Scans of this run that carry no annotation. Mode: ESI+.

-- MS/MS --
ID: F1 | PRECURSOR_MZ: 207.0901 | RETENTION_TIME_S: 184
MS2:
80.948  108 | 107.067  374 | 121.059  397 | 124.080  939 | 150.022  295 | 151.026  999 |
165.956  543 | 165.967  310

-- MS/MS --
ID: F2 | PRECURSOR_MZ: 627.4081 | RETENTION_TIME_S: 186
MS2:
219.174  957 | 413.267  42 | 610.381  44 | 627.414  999

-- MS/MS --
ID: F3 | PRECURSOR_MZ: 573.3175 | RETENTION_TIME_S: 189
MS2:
119.086  69 | 133.067  21 | 133.098  65 | 161.131  269 | 175.111  21 | 263.129  22 |
295.117  25 | 397.198  36 | 511.188  37 | 555.400  18 | 556.308  97 | 556.361  29 |
556.444  36 | 573.324  999

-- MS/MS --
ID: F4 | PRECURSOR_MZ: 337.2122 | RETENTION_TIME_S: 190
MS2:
59.063  999 | 279.092  107 | 319.294  43 | 337.213  709

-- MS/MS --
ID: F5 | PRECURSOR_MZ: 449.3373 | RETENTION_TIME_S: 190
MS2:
59.062  568 | 104.993  28 | 315.227  29 | 367.281  349 | 389.259  100 | 449.337  999

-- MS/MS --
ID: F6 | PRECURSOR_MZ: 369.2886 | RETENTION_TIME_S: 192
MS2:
324.326  117 | 369.288  999

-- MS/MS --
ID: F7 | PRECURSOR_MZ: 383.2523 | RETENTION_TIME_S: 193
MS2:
301.140  60 | 323.224  999 | 341.234  42 | 383.255  774

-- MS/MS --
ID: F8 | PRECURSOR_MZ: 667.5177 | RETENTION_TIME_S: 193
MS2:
309.209  150 | 323.224  183 | 383.244  42 | 607.492  148 | 665.386  11 | 667.518  999

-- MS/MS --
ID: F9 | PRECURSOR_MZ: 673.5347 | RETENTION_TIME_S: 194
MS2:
329.242  999 | 367.279  195 | 389.260  52 | 673.533  584

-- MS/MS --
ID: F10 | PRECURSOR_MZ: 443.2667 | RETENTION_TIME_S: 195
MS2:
309.210  400 | 323.226  562 | 327.215  23 | 383.248  200 | 443.260  999

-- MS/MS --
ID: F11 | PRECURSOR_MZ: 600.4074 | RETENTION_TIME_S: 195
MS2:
219.172  319 | 220.178  467 | 221.181  314 | 222.183  105 | 395.346  21 | 453.352  21 |
541.324  90 | 583.384  68 | 600.405  999

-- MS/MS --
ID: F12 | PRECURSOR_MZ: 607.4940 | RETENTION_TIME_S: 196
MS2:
165.087  61 | 301.139  999 | 323.225  805 | 329.242  579 | 341.239  47 | 431.395  59 |
607.495  777

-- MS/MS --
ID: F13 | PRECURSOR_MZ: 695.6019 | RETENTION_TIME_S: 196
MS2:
350.306  50 | 351.307  999 | 580.537  296 | 695.595  352

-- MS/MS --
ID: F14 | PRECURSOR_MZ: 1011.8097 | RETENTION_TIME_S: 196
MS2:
635.498  31 | 667.517  737 | 727.546  115 | 951.707  49 | 1011.807  999

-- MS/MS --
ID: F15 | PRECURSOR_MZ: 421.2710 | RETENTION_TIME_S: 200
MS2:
71.088  31 | 89.058  35 | 113.005  111 | 143.156  35 | 169.026  591 | 326.048  60 |
337.188  54 | 339.206  104 | 362.143  28 | 380.228  136 | 386.340  58 | 404.369  29 |
421.273  999

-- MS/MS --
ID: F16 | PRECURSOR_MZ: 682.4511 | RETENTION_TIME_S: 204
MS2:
59.063  74 | 119.084  15 | 237.164  11 | 531.280  32 | 541.321  19 | 581.286  34 |
600.405  39 | 608.263  20 | 622.203  13 | 637.341  215 | 665.339  66 | 665.371  15 |
680.228  16 | 682.448  999

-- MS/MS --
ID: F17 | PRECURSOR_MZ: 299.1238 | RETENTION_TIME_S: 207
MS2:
57.073  71 | 96.950  241 | 114.054  118 | 130.938  999 | 150.032  96 | 151.026  194 |
187.000  957 | 198.114  111 | 208.098  91 | 240.965  98 | 243.056  86 | 243.065  202 |
245.231  259 | 282.159  132

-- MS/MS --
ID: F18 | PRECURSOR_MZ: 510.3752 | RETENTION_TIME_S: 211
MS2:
142.026  810 | 153.055  268 | 161.131  98 | 184.071  196 | 209.116  499 | 217.126  83 |
369.353  999 | 417.329  101 | 433.320  99 | 433.332  90 | 433.347  117 | 459.339  235 |
475.368  122 | 492.352  156

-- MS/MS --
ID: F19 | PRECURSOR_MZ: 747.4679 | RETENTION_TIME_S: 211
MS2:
276.093  69 | 382.138  47 | 400.149  42 | 438.196  42 | 506.187  397 | 562.255  438 |
600.309  65 | 618.315  999 | 674.385  371 | 730.445  215 | 747.472  688

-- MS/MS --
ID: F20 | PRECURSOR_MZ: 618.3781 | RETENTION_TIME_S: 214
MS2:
88.112  150 | 413.271  13 | 414.265  10 | 500.155  11 | 506.199  10 | 531.260  17 |
557.172  10 | 558.176  12 | 558.289  10 | 559.163  128 | 583.447  13 | 601.473  10 |
616.216  12 | 618.376  999

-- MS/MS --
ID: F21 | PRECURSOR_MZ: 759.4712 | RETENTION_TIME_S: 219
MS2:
217.157  58 | 219.173  330 | 220.096  29 | 260.162  14 | 306.107  42 | 346.175  24 |
468.210  91 | 524.274  305 | 564.339  17 | 630.315  59 | 686.379  52 | 703.314  16 |
742.441  56 | 759.463  999

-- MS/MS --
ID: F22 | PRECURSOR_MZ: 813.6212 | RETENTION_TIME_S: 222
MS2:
184.073  68 | 413.266  999 | 423.344  716 | 630.487  51 | 754.471  51 | 795.525  51 |
813.616  741

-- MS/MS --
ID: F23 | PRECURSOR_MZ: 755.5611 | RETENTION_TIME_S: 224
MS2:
337.253  63 | 355.262  62 | 462.266  280 | 480.276  999 | 498.286  542 | 738.530  412 |
755.556  558

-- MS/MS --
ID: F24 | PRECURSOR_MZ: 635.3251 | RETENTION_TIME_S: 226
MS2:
163.110  21 | 219.174  32 | 241.196  14 | 271.205  15 | 279.115  14 | 335.179  11 |
361.094  22 | 467.138  66 | 523.198  134 | 579.262  190 | 618.177  13 | 635.324  999

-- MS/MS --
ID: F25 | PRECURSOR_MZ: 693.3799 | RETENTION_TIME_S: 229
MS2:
301.140  305 | 302.143  300 | 303.145  147 | 413.266  470 | 414.267  999 | 415.270  816 |
633.180  59

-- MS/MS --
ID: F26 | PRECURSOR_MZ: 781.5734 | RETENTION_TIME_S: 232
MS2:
126.020  47 | 184.073  159 | 337.257  110 | 355.260  108 | 413.267  48 | 462.266  328 |
464.277  220 | 480.274  999 | 498.280  375 | 498.303  137 | 746.545  117 | 764.367  75 |
764.549  538 | 764.600  61

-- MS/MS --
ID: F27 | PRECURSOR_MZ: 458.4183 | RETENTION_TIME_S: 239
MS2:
88.112  888 | 315.175  50 | 315.306  49 | 317.309  76 | 333.307  61 | 335.321  191 |
353.331  279 | 363.317  69 | 381.295  78 | 417.161  54 | 423.321  75 | 423.337  57 |
441.348  818 | 458.416  999

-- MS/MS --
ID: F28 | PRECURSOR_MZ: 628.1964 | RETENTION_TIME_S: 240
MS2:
207.033  48 | 223.063  249 | 266.999  149 | 281.049  153 | 297.082  113 | 341.017  164 |
355.069  856 | 371.100  999 | 429.088  155 | 445.120  323 | 593.166  57 | 611.177  57 |
611.303  95 | 628.193  861

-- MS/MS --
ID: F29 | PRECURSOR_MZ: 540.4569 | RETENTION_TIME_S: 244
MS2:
102.128  359 | 142.026  35 | 191.106  37 | 225.059  32 | 253.106  27 | 281.057  27 |
282.064  27 | 283.039  27 | 389.263  31 | 496.294  28 | 505.416  36 | 523.416  73 |
523.480  29 | 540.452  999

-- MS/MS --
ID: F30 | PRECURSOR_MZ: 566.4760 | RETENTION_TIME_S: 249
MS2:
88.113  237 | 369.352  877 | 566.471  999

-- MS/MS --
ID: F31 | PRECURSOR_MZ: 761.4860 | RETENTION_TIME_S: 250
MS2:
179.107  36 | 219.173  621 | 688.393  32 | 744.453  120 | 761.485  999

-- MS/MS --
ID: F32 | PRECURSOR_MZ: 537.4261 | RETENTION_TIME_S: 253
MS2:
59.063  145 | 281.052  6 | 282.056  9 | 477.247  7 | 479.375  12 | 520.127  6 |
520.407  7 | 537.425  999

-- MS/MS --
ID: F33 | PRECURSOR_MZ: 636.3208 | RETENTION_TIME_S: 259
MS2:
589.283  102 | 619.292  999 | 636.319  131

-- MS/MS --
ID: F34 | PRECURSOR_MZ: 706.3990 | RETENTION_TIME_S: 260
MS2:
88.112  163 | 301.136  14 | 316.183  13 | 369.346  15 | 413.270  27 | 427.290  10 |
428.274  15 | 428.286  16 | 439.325  10 | 646.289  9 | 660.146  10 | 689.395  17 |
689.497  18 | 706.395  999

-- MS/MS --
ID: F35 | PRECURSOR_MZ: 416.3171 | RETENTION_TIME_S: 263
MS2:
88.112  72 | 107.048  98 | 119.087  85 | 120.088  134 | 135.080  871 | 191.143  450 |
193.122  366 | 247.207  205 | 249.182  127 | 287.165  629 | 343.224  999 | 381.331  104 |
399.252  157 | 399.344  555

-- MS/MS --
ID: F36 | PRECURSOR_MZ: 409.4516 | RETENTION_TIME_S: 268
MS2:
149.022  483 | 150.026  235 | 167.033  74 | 168.036  39 | 262.151  21 | 279.162  30 |
280.161  54 | 392.287  476 | 409.450  999

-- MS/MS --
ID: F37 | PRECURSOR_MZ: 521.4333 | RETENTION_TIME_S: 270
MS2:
59.062  208 | 184.075  59 | 185.072  23 | 281.059  42 | 301.134  37 | 419.347  39 |
445.359  20 | 461.349  20 | 461.374  31 | 462.365  20 | 503.448  21 | 504.309  40 |
519.707  43 | 521.427  999

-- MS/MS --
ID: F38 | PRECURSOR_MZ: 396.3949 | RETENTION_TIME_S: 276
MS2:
59.063  999 | 118.087  43 | 379.336  88 | 396.395  914

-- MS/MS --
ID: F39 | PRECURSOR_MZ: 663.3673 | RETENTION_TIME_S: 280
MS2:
59.063  29 | 335.185  22 | 453.118  21 | 495.273  22 | 509.172  32 | 509.188  22 |
565.249  35 | 566.265  81 | 605.309  54 | 605.339  42 | 621.300  79 | 621.332  67 |
622.310  107 | 663.365  999

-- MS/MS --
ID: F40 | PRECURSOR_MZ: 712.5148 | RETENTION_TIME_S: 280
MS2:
88.112  231 | 89.114  33 | 322.307  22 | 565.240  58 | 621.315  187 | 644.279  52 |
644.302  31 | 644.328  52 | 652.118  31 | 652.137  73 | 652.348  31 | 694.355  216 |
694.389  53 | 712.508  999

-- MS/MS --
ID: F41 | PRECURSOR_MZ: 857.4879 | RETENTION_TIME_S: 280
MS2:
219.177  40 | 275.087  58 | 361.097  52 | 579.256  127 | 797.431  859 | 857.481  999

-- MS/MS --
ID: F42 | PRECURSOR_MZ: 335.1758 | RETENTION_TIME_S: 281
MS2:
149.020  57 | 159.083  52 | 197.127  58 | 213.161  98 | 215.149  39 | 223.062  35 |
243.170  55 | 256.958  42 | 269.186  58 | 271.207  187 | 277.130  54 | 279.118  145 |
283.144  89 | 335.177  999

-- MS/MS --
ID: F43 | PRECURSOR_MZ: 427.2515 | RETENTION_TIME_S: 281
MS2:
59.064  10 | 88.111  13 | 88.118  16 | 164.989  140 | 179.002  186 | 180.985  18 |
185.115  36 | 194.999  19 | 247.064  98 | 261.076  83 | 324.327  24 | 329.140  16 |
410.363  27 | 427.254  999

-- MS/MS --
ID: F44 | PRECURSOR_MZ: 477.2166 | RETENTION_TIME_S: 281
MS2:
215.141  88 | 223.053  130 | 271.207  154 | 279.114  251 | 305.033  139 | 335.176  559 |
361.097  366 | 417.159  999 | 477.217  76

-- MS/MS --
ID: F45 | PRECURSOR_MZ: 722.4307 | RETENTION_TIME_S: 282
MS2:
102.128  208 | 509.183  83 | 565.246  70 | 621.309  999 | 722.422  670

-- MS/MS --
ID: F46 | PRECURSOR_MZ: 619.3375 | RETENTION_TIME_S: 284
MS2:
213.107  206 | 352.246  793 | 559.105  999 | 601.479  691

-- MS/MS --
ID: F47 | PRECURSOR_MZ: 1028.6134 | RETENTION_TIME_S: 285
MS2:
509.185  41 | 565.247  93 | 621.311  999 | 638.337  360 | 1028.612  133

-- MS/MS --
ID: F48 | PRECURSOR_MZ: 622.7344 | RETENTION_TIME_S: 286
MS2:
223.052  202 | 224.055  113 | 271.206  79 | 272.209  109 | 279.115  146 | 280.118  123 |
335.177  123 | 336.181  155 | 453.123  158 | 454.126  289 | 509.186  350 | 510.189  999 |
565.248  119 | 566.251  732

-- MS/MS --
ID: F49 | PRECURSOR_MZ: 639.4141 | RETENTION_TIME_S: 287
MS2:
271.206  56 | 272.210  67 | 279.115  68 | 280.118  61 | 335.177  90 | 336.181  107 |
453.122  79 | 454.126  101 | 509.184  168 | 510.187  243 | 565.247  118 | 566.249  354 |
621.310  81 | 622.311  999

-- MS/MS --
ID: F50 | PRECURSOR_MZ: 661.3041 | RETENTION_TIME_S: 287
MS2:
184.073  999 | 454.127  46 | 489.352  43 | 510.191  44 | 566.260  53 | 622.312  87 |
640.794  55

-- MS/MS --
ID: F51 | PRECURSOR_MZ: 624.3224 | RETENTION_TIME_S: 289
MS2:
223.050  18 | 224.055  17 | 272.210  15 | 280.117  16 | 336.181  17 | 337.181  19 |
455.126  34 | 456.130  33 | 510.191  26 | 511.191  106 | 512.193  163 | 567.254  45 |
568.256  136 | 624.318  999

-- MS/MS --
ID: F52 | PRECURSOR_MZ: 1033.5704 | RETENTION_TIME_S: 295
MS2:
413.265  498 | 643.291  503 | 1033.569  999

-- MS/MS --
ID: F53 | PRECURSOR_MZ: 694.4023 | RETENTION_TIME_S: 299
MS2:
74.098  45 | 579.533  999 | 694.395  710

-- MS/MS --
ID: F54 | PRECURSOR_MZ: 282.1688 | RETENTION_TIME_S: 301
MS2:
59.049  96 | 122.030  71 | 149.022  402 | 150.025  804 | 151.027  964 | 152.031  999 |
180.979  350 | 181.096  89 | 198.992  70 | 208.089  179 | 208.100  72 | 265.108  81 |
265.151  81 | 282.166  848

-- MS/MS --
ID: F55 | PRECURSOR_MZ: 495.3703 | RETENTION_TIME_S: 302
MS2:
125.059  60 | 381.335  43 | 391.342  52 | 413.265  999 | 419.347  138 | 435.356  57

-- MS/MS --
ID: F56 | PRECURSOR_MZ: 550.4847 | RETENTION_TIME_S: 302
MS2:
88.075  16 | 88.113  345 | 381.133  75 | 383.363  88 | 438.205  38 | 490.239  18 |
490.260  31 | 491.257  24 | 494.250  124 | 509.321  50 | 515.393  44 | 533.451  19 |
550.482  999

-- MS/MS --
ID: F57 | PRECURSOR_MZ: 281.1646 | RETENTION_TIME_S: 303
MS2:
149.022  584 | 150.026  823 | 151.027  999 | 205.088  60 | 206.089  72 | 207.091  207 |
281.162  263

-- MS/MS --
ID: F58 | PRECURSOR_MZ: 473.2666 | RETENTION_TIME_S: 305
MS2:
59.062  147 | 83.061  28 | 147.023  44 | 229.010  27 | 361.096  54 | 361.176  17 |
413.263  31 | 413.282  27 | 414.270  98 | 414.292  27 | 417.158  356 | 417.225  54 |
428.996  82 | 473.263  999

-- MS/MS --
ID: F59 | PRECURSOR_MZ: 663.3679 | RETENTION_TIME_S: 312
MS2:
59.063  82 | 184.075  15 | 273.233  13 | 385.205  21 | 495.257  14 | 646.351  8 |
646.494  19 | 663.368  999

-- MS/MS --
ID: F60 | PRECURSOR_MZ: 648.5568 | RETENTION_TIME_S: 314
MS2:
337.251  130 | 355.263  782 | 373.273  874 | 391.283  999 | 631.526  136 | 648.555  491

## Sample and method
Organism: Mus musculus
Sample: strain: C57BL/6; material: plasma; treatment: high-fat diet plus streptozotocin, diet reversed to control; time: 24 weeks of age
Study: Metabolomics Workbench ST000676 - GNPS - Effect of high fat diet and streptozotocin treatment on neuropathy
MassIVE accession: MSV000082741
